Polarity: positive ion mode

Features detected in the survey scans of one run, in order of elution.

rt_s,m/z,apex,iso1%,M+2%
440,263.234,1.7e4,-,-
440,355.284,9.2e3,39,-
440,439.235,9.1e3,26,-
440,245.227,7.7e3,23,-
440,234.040,6.3e3,-,-
440,536.408,2.2e4,-,-
440,279.233,1.5e4,-,-
441,142.979,7.0e3,-,-
441,480.308,5.2e3,-,-
441,413.266,7.5e3,24,-
441,425.214,4.4e3,24,-
441,398.300,5.2e3,-,-
441,229.139,5.1e3,-,-
441,134.116,4.9e3,-,-
441,376.320,3.9e3,-,-
441,337.104,3.8e3,-,-
442,361.234,1.3e4,-,-
442,344.261,1.2e4,19,-
442,399.768,9.8e3,-,-
442,326.306,9.8e3,24,-
442,166.105,3.9e3,-,-
442,744.560,4.1e3,-,-
442,709.490,4.0e3,-,-
443,371.266,1.0e4,-,-
443,428.335,5.6e3,-,-
443,400.269,4.2e3,-,-
443,184.985,8.3e3,-,-
443,552.329,6.9e3,-,-
444,578.514,4.1e3,-,-
444,472.359,4.7e3,-,-
444,584.426,4.1e3,-,-
444,140.997,1.3e4,-,-
444,217.104,6.7e3,-,-
444,143.958,6.7e3,-,-
444,229.139,5.4e3,-,-
444,400.277,4.5e3,-,-
444,362.237,3.9e3,-,-
444,99.512,9.3e3,-,-
444,751.395,6.8e3,43,19
444,185.115,6.0e3,-,-
445,518.321,8.1e3,25,-
445,261.130,5.7e3,-,-
445,493.341,3.3e4,-,-
445,494.356,1.3e4,-,-
445,182.961,4.0e3,-,-
446,514.327,2.1e4,27,-
446,427.307,5.2e3,-,-
446,534.379,4.0e3,-,-
446,578.521,3.8e3,-,-
446,560.371,1.7e4,26,-
446,546.486,1.3e4,-,-
446,229.142,5.6e3,-,-
446,338.342,4.7e3,-,-
447,399.770,9.2e3,-,-
447,669.416,5.6e3,40,-
447,312.237,1.8e4,12,-
447,536.411,1.1e4,-,-
448,351.218,2.8e4,31,15
448,329.577,2.4e4,15,-
448,293.225,2.0e4,22,-
448,754.535,1.4e4,35,-
448,768.580,1.3e4,35,-
448,383.166,1.3e4,26,-
448,540.343,7.2e3,24,-
448,215.179,7.0e3,-,-
448,605.549,6.9e3,-,-
448,717.413,6.6e3,55,30
448,247.167,6.2e3,-,-
448,115.053,5.7e3,-,-
448,128.061,5.7e3,-,-
448,245.151,5.6e3,-,-
448,558.388,5.1e3,-,-
448,782.852,4.8e3,-,-
448,834.597,4.8e3,-,-
448,766.568,4.5e3,-,-
448,283.206,4.5e3,-,-
448,850.559,4.4e3,49,-
448,273.183,4.4e3,-,-
448,175.147,4.3e3,-,-
448,233.152,4.3e3,-,-
448,400.302,4.3e3,-,-
448,804.549,3.9e3,-,-
448,287.201,3.8e3,-,-
448,832.585,8.5e3,40,-
448,435.182,8.2e3,25,-
448,259.166,6.6e3,-,-
448,269.227,6.0e3,25,-
448,465.240,4.5e3,-,-
448,382.164,4.1e3,-,-
448,706.586,3.8e3,-,-
448,502.326,9.0e3,21,-
448,199.188,8.3e3,-,-
449,522.360,1.1e4,27,-
449,563.423,3.8e3,-,-
449,584.409,4.3e3,-,-
449,562.425,1.2e4,30,-
449,564.399,6.3e3,29,-
449,378.299,4.6e3,-,-
449,383.279,3.9e3,-,-
449,399.321,3.9e3,-,-
